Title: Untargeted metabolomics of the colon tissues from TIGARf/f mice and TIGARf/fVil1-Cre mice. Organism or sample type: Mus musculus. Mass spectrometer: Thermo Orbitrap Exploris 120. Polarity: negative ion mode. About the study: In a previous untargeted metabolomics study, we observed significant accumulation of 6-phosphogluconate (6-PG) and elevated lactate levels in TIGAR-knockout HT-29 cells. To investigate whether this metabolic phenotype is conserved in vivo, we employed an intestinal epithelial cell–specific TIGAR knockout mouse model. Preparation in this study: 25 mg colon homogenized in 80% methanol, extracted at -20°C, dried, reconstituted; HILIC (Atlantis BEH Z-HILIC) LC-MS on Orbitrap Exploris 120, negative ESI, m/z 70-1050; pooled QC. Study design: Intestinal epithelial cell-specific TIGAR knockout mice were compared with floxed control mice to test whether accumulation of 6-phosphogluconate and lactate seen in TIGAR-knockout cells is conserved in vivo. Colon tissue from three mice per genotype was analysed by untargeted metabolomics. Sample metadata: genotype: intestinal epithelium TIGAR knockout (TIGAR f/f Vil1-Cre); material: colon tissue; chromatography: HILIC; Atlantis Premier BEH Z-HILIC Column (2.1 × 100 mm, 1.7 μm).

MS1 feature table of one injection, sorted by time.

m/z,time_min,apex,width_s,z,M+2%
112.0517,5.98,3.3e6,2,-,-
88.0404,5.98,2.1e6,2,-,-
201.0255,5.98,8.2e5,5,-,-
209.0303,5.98,6.2e5,4,1,-
424.9765,5.98,4.8e5,4,-,-
405.0718,5.98,5.8e5,3,1,-
230.5297,5.99,4.0e5,10,-,-
128.0354,5.99,8.1e5,2,-,-
306.0766,6.00,9.8e5,10,-,-
134.0472,6.00,9.5e5,2,-,-
132.0303,6.00,1.3e6,2,1,-
168.9893,6.01,9.9e5,2,-,-
179.0561,6.01,1.1e6,4,-,-
141.0170,6.01,1.4e6,4,-,-
462.0665,6.01,5.1e5,13,-,-
192.0231,6.02,9.1e5,3,-,-
134.0472,6.02,8.8e5,1,-,-
112.0517,6.02,3.1e6,2,-,-
128.0354,6.02,7.5e5,2,-,-
83.0251,6.02,5.4e5,3,-,-
184.0016,6.03,3.6e5,1,-,-
179.0561,6.03,9.7e5,3,-,-
536.0688,6.03,7.6e5,2,1,6
134.0177,6.04,8.8e5,2,-,-
83.0251,6.04,5.6e5,2,-,-
147.0299,6.04,4.0e5,1,-,-
201.0255,6.05,7.1e5,2,-,-
480.1557,6.05,4.7e5,4,1,8
96.9696,6.06,3.7e6,8,-,-
71.0139,6.06,1.2e6,2,-,-
288.0838,6.06,1.0e6,3,1,-
147.0299,6.06,4.4e5,2,-,-
141.0170,6.06,1.1e6,4,-,-
236.9880,6.06,5.8e5,5,-,-
192.0231,6.07,1.3e6,3,-,-
203.1037,6.07,1.1e6,3,1,-
165.0405,6.07,2.3e6,6,-,-
173.0091,6.07,1.3e6,4,-,-
128.0354,6.07,7.6e5,2,-,-
83.0251,6.07,5.8e5,4,-,-
519.0521,6.08,9.0e5,2,1,-
358.9471,6.08,5.2e5,1,-,-
313.0041,6.08,8.7e5,2,1,-
294.9935,6.08,7.4e5,4,-,-
199.0013,6.08,5.9e5,3,1,-
378.9713,6.09,4.2e5,3,-,-
289.1154,6.09,6.2e5,3,-,-
112.0517,6.10,3.1e6,6,-,-
196.8853,6.10,5.5e5,1,-,-
377.9930,6.10,4.4e5,2,-,-
259.8394,6.10,4.6e5,2,-,-
271.1048,6.10,4.0e5,3,1,-
88.0404,6.10,1.8e6,1,-,-
216.9094,6.10,1.6e6,2,-,-
134.0472,6.10,1.1e6,5,-,-
97.9595,6.10,7.0e5,2,-,-
176.9169,6.10,5.3e5,2,-,-
203.0866,6.10,4.7e5,2,-,-
196.8853,6.11,6.4e5,1,-,-
195.9269,6.11,3.8e5,2,-,-
88.0404,6.12,1.8e6,10,-,-
231.1350,6.12,1.4e6,3,1,-
174.9374,6.13,1.5e6,3,-,-
229.0024,6.13,5.4e5,1,-,-
118.9986,6.13,4.6e5,2,-,-
282.9531,6.13,4.3e5,2,-,-
471.0673,6.13,1.0e6,1,-,-
205.0354,6.13,7.9e5,2,-,-
209.0303,6.13,6.4e5,2,-,-
165.0404,6.14,3.4e6,2,1,-
146.0459,6.14,2.3e6,1,-,-
483.0860,6.14,1.6e6,1,1,-
335.9892,6.14,1.4e6,1,-,-
129.0194,6.14,9.6e5,7,-,-
434.0982,6.14,8.4e5,1,-,-
102.0561,6.14,4.0e5,2,-,-
329.0280,6.14,3.7e5,1,-,-
689.0546,6.14,3.6e5,4,-,-
211.0013,6.14,2.5e6,1,-,-
308.9783,6.14,1.4e6,1,-,-
422.0871,6.14,1.1e6,1,-,-
71.0139,6.14,9.6e5,5,-,-
402.9945,6.14,8.6e5,5,-,-
315.0123,6.14,8.3e5,2,-,-
558.0164,6.14,7.4e5,2,2,-
361.1247,6.14,5.9e5,1,-,-
427.0058,6.14,5.9e5,5,-,-
625.9356,6.14,5.7e5,8,-,-
427.0601,6.14,4.2e5,1,-,-
250.9727,6.14,3.6e5,1,-,-
303.0057,6.14,3.5e5,3,-,-
360.1042,6.14,6.7e5,1,-,-
711.0237,6.14,5.4e5,4,1,-
547.9449,6.14,5.2e5,4,-,-
319.0436,6.14,5.1e5,2,-,-
1012.9834,6.14,5.0e5,4,-,-
272.0000,6.14,4.7e5,2,-,-
545.4318,6.14,4.3e5,4,2,-
135.0299,6.14,4.3e5,6,-,-
271.4641,6.14,4.0e5,4,-,-
124.0074,6.14,3.6e5,1,-,-
591.9815,6.14,3.5e5,1,-,-
1034.9529,6.15,3.0e6,3,1,18
203.0866,6.15,2.0e6,1,-,-
462.0663,6.15,2.0e6,2,1,-
338.9882,6.15,1.6e6,4,-,-
609.9608,6.15,1.5e6,7,-,-
603.9564,6.15,1.1e6,5,-,-
549.9397,6.15,1.0e6,7,-,-
524.9616,6.15,9.7e5,3,2,-
166.9751,6.15,9.3e5,2,-,-
545.9681,6.15,9.2e5,5,1,-
538.9455,6.15,8.9e5,2,-,-
508.0122,6.15,8.8e5,4,-,-
447.9910,6.15,6.2e5,4,1,-
991.0895,6.15,5.8e5,2,1,-
562.9061,6.15,5.7e5,5,-,-
546.9342,6.15,5.0e5,2,2,-
158.9234,6.15,4.9e5,3,-,-
230.5297,6.15,4.2e5,2,-,-
610.1317,6.15,4.1e5,4,-,-
313.4760,6.15,3.7e5,3,-,-
880.9355,6.15,3.5e5,3,3,-
466.0018,6.15,2.1e6,4,1,15
991.4906,6.15,1.5e6,3,-,-
346.0552,6.15,1.1e6,4,1,-
991.2901,6.15,9.0e5,1,-,-
278.8717,6.15,8.1e5,4,-,-
158.9256,6.15,6.8e5,3,-,-
126.4981,6.15,6.5e5,3,-,-
408.0111,6.15,5.0e5,3,-,-
638.0065,6.15,4.7e5,2,-,-
312.4592,6.15,4.3e5,3,-,-
334.4811,6.15,4.0e5,3,-,-
474.8938,6.15,3.7e5,4,-,-
565.9553,6.16,2.5e6,4,1,-
322.9939,6.16,2.1e6,2,1,-
535.9461,6.16,1.4e6,2,1,-
304.4706,6.16,1.3e6,4,2,-
826.4089,6.16,1.1e6,2,-,-
264.9757,6.16,9.5e5,3,-,-
826.2414,6.16,9.2e5,2,2,-
349.0536,6.16,8.9e5,2,-,-
704.2795,6.16,8.8e5,2,3,-
669.9695,6.16,8.3e5,3,1,37
384.5081,6.16,7.2e5,2,-,-
135.0442,6.16,7.2e5,2,-,-
86.8290,6.16,5.5e5,3,-,-
794.9417,6.16,4.9e5,2,-,-
880.6027,6.16,4.6e5,2,-,-
902.4890,6.16,4.4e5,3,-,-
342.9946,6.16,4.3e5,4,-,-
312.4639,6.16,4.1e5,5,-,-
1035.4534,6.16,4.0e5,3,1,-
342.4694,6.16,4.0e5,2,-,-
478.0867,6.16,3.7e5,3,-,-
280.9494,6.16,3.5e5,3,-,-
202.0788,6.16,3.8e6,4,1,-
607.9242,6.16,2.5e6,3,1,19
229.0466,6.16,1.9e6,3,-,-
318.0944,6.16,1.3e6,3,-,-
1045.9385,6.16,7.2e5,3,2,-
518.9747,6.16,6.9e5,2,-,-
539.4500,6.16,6.2e5,5,-,-
284.9782,6.16,5.8e5,3,2,-
247.0572,6.16,5.8e5,2,-,-
293.4858,6.16,5.2e5,5,-,-
648.9913,6.16,5.0e5,3,1,-
789.4445,6.16,4.8e5,4,2,-
113.0357,6.16,4.3e5,2,-,-
241.0595,6.17,3.4e6,4,1,-
203.0866,6.17,2.2e6,3,-,-
201.0710,6.17,1.4e6,4,-,-
202.0263,6.17,1.3e6,5,1,-
991.6909,6.17,1.3e6,1,-,-
794.4412,6.17,1.2e6,2,-,-
991.8919,6.17,1.1e6,2,-,-
298.0238,6.17,8.1e5,5,-,-
705.2799,6.17,7.8e5,2,3,-
523.9901,6.17,6.9e5,4,-,-
826.5757,6.17,5.7e5,2,-,-
296.8823,6.17,5.6e5,4,-,-
803.4311,6.17,5.4e5,5,2,-
528.6241,6.17,4.5e5,2,-,-
543.9443,6.17,4.3e5,5,-,-
744.3114,6.17,4.0e5,1,-,-
306.0766,6.17,3.7e6,3,1,-
243.0623,6.17,1.2e6,3,-,-
508.9964,6.17,1.0e6,3,-,-
368.9988,6.17,9.9e5,6,-,-
304.0787,6.17,7.3e5,3,-,-
762.3056,6.17,6.2e5,3,2,-
536.4478,6.17,6.0e5,4,2,-
800.4307,6.17,5.7e5,4,2,-
539.4426,6.17,5.7e5,2,-,-
85.0295,6.17,5.4e5,10,-,-
300.0837,6.17,4.6e5,2,-,-
260.8609,6.17,4.5e5,3,-,-
218.0129,6.17,4.4e5,2,-,-
610.9629,6.17,3.9e5,7,1,-
203.0741,6.17,3.5e5,2,-,-
147.0299,6.18,9.1e5,6,-,-
538.9493,6.18,8.4e5,5,1,-
272.4806,6.18,6.9e5,3,2,-
135.0442,6.18,6.4e5,2,-,-
393.4897,6.18,6.0e5,2,-,-
202.0743,6.18,5.1e5,3,-,-
302.4640,6.18,3.7e5,4,-,-
236.0235,6.18,1.9e6,2,-,-
339.1993,6.18,4.2e5,4,-,-
393.0717,6.19,3.0e6,2,1,6
128.0354,6.19,1.7e6,6,-,-
87.0087,6.19,1.2e6,11,-,-
116.9286,6.19,5.4e5,11,-,-
112.0517,6.19,2.8e6,2,1,-
192.0231,6.19,1.1e6,7,-,-
826.0744,6.19,9.3e5,4,-,-
320.0624,6.19,7.9e5,3,-,-
257.0780,6.19,7.4e5,3,-,-
158.9391,6.19,4.5e5,3,-,-
304.0609,6.19,4.1e5,17,-,-
261.9792,6.19,9.9e5,3,-,-
293.4587,6.19,3.5e5,4,-,-
217.0031,6.20,3.4e6,6,1,-
173.0091,6.20,8.8e5,4,-,-
179.0561,6.21,1.1e6,9,-,-
135.0506,6.22,5.6e5,2,-,-
621.0375,6.22,4.5e5,4,-,-
336.0161,6.23,8.6e5,3,-,-
397.1030,6.23,8.1e5,3,1,-
400.0486,6.23,5.1e5,3,1,12
165.0405,6.24,1.3e6,5,1,-
141.0170,6.24,8.3e5,3,-,-
112.0517,6.24,3.0e6,4,-,-
194.9058,6.24,6.2e5,6,-,-
288.9594,6.24,4.3e5,2,-,-
226.9419,6.24,1.2e6,3,-,-
370.9781,6.24,1.2e6,2,1,-
96.9696,6.25,2.5e6,5,-,-
244.9524,6.25,3.6e5,4,-,-
284.9110,6.26,9.0e5,3,-,-
83.0251,6.26,6.3e5,4,-,-
431.0987,6.26,3.7e5,3,1,-
88.9880,6.27,5.4e5,3,-,-
303.0835,6.27,4.0e5,8,-,-
112.0517,6.28,2.8e6,1,-,-
386.0329,6.28,2.5e6,3,1,9
338.0665,6.28,2.4e6,3,1,4
229.0466,6.28,1.4e6,3,1,-
247.0572,6.28,4.8e5,3,1,-
154.9751,6.28,4.7e5,2,-,-
609.1291,6.28,1.2e6,12,-,-
236.9880,6.28,6.2e5,6,-,-
115.0037,6.28,2.2e6,3,-,-
168.9893,6.28,1.0e6,15,-,-
83.0251,6.28,6.2e5,1,-,-
132.0303,6.29,3.6e5,5,-,-
85.0043,6.29,3.5e5,11,-,-
317.0991,6.30,2.9e6,3,1,2
154.9751,6.30,6.5e5,2,-,-
650.1557,6.30,6.9e5,3,1,7
88.9880,6.30,4.5e5,3,-,-
324.5742,6.30,4.2e5,3,2,-
112.0517,6.31,2.9e6,5,-,-
88.0404,6.31,1.6e6,3,-,-
141.0170,6.31,1.1e6,4,1,-
128.0354,6.31,8.7e5,3,-,-
83.0251,6.31,5.7e5,1,-,-
168.0302,6.31,5.0e5,4,1,-
165.0405,6.31,4.6e5,2,-,-
289.0678,6.32,1.7e6,4,1,-
416.1419,6.32,6.7e5,4,1,-
87.0087,6.33,1.6e6,2,-,-
141.0170,6.33,1.1e6,5,-,-
115.0037,6.33,1.9e6,2,-,-
85.0295,6.33,8.6e5,4,-,-
535.0843,6.33,2.1e6,21,2,-
134.0473,6.33,1.4e6,3,-,-
112.0121,6.33,1.0e6,1,-,-
261.0729,6.33,9.2e5,3,1,-
128.0354,6.33,8.6e5,2,-,-
417.0694,6.35,1.1e6,4,1,-
83.0251,6.35,6.6e5,11,-,-
184.9857,6.35,4.5e5,3,-,-
87.0088,6.35,3.1e6,2,-,-
128.0354,6.35,8.3e5,8,-,-
423.9925,6.35,3.8e5,3,-,-
112.0517,6.37,3.0e6,3,-,-
652.1713,6.37,1.4e6,3,1,-
388.0646,6.37,9.4e5,3,1,-
336.0442,6.38,7.4e5,5,-,-
405.0662,6.38,4.7e5,4,-,-
325.5821,6.38,6.8e5,3,-,-
536.0851,6.38,3.5e5,15,-,-
85.0295,6.38,3.6e6,5,-,-
293.9972,6.38,2.1e6,7,-,-
273.0103,6.38,1.3e6,4,-,-
217.0161,6.38,1.1e6,5,-,-
405.0158,6.38,5.5e5,3,1,-
319.0299,6.38,4.8e5,4,-,-
125.0095,6.38,4.3e5,4,-,-
203.0866,6.39,1.0e6,7,-,-
170.0001,6.39,8.8e5,4,1,11
74.0247,6.39,7.3e5,1,-,-
201.0710,6.39,6.2e5,6,-,-
405.0283,6.39,4.5e5,3,1,-
254.9998,6.39,4.1e5,3,-,-
112.0122,6.39,3.7e6,4,-,-
620.0201,6.39,3.0e6,3,1,5
168.9894,6.39,1.2e6,7,-,-
154.9986,6.39,5.7e5,5,-,-
764.0503,6.39,5.2e5,4,1,-
372.9702,6.39,5.2e5,4,1,-
101.0244,6.39,4.2e5,5,-,-
426.9978,6.39,3.6e5,2,-,-
337.0405,6.40,2.9e6,7,-,-
130.9986,6.40,1.6e6,3,-,-
126.9888,6.40,7.1e5,4,-,-
133.0143,6.40,1.5e6,3,-,-
295.9926,6.40,5.0e5,5,-,-
78.9590,6.41,1.1e6,1,-,-
202.0263,6.41,6.5e5,8,-,-
192.0253,6.41,3.9e5,4,-,-
112.0517,6.42,2.8e6,2,-,-
130.9986,6.42,1.4e6,1,1,-
406.9920,6.42,9.7e5,2,1,-
184.9548,6.42,4.0e5,5,-,-
217.0031,6.42,2.4e6,8,1,-
696.9571,6.42,4.5e5,3,-,-
623.4996,6.42,4.2e5,3,2,-
134.0473,6.42,1.3e6,4,-,-
202.0289,6.42,3.7e5,6,-,-
129.0195,6.43,3.2e6,2,-,-
78.9591,6.43,2.2e6,2,-,-
494.4469,6.43,7.2e5,4,1,-
358.9593,6.43,5.7e5,2,2,-
493.9458,6.44,2.5e6,3,1,-
410.9136,6.44,1.9e6,4,1,14
252.9604,6.44,9.0e5,4,-,-
203.0231,6.44,8.4e5,8,1,-
505.4306,6.44,7.4e5,2,1,-
746.9153,6.44,7.2e5,2,2,-
442.9746,6.44,3.7e5,5,-,-
504.9306,6.44,2.5e6,4,1,9
504.9429,6.44,1.5e6,6,-,-
461.9245,6.44,4.1e5,4,-,-
179.0561,6.45,1.1e6,15,-,-
757.9036,6.45,4.1e5,3,2,-
88.0404,6.45,1.7e6,5,-,-
141.0170,6.46,1.0e6,5,-,-
133.0143,6.46,1.8e6,3,-,-
112.0517,6.47,2.9e6,4,-,-
381.0477,6.47,1.1e6,4,1,8
586.9338,6.47,9.4e5,6,-,-
526.9125,6.47,8.2e5,5,1,16
610.1130,6.47,4.4e5,8,-,-
141.0170,6.49,1.2e6,5,-,-
134.0473,6.49,1.1e6,8,-,-
85.0295,6.50,1.4e6,3,-,-
87.0088,6.53,3.2e6,1,-,-
655.1094,6.53,8.2e5,2,1,8
175.0248,6.53,4.3e5,5,-,-
558.0379,6.54,4.5e5,3,2,-
353.0038,6.54,3.1e6,3,1,-
85.0295,6.54,2.3e6,5,-,-
653.1550,6.54,3.6e5,3,-,-
152.7862,6.55,3.6e5,3,-,-
128.0353,6.55,3.5e6,2,1,-
129.0194,6.55,3.1e6,2,-,-
130.9986,6.55,9.7e5,9,-,-
554.1231,6.55,9.5e5,3,-,-
154.9474,6.55,4.2e5,4,-,-
143.0462,6.56,2.2e6,2,1,-
316.0596,6.56,1.5e6,4,-,-
96.9696,6.56,1.4e6,4,-,-
634.1301,6.56,1.3e6,8,-,-
991.4906,6.56,7.8e5,3,-,-
288.0660,6.56,7.0e5,4,-,-
708.2068,6.56,5.0e5,2,-,-
665.1552,6.56,4.6e5,2,-,-
254.0783,6.56,3.7e6,3,1,-
115.0037,6.56,1.3e6,8,-,-
201.0710,6.56,1.3e6,4,-,-
162.0772,6.56,4.4e5,3,-,-
101.0244,6.56,3.7e5,8,-,-
203.0866,6.56,2.2e6,4,-,-
273.0018,6.56,1.4e6,3,1,-
991.6908,6.56,1.0e6,2,-,-
482.1018,6.56,9.4e5,4,-,-
991.2904,6.56,8.5e5,2,-,-
991.8921,6.56,7.2e5,1,-,-
152.7874,6.56,5.5e5,3,-,-
825.9079,6.56,4.7e5,2,-,-
254.9816,6.56,4.5e5,2,-,-
316.0538,6.56,3.6e5,3,-,-
98.0248,6.56,3.5e5,7,-,-
128.0353,6.57,3.7e6,3,-,-
296.0635,6.57,3.5e6,4,2,-
143.0462,6.57,2.2e6,2,-,-
275.0174,6.57,1.5e6,3,-,-
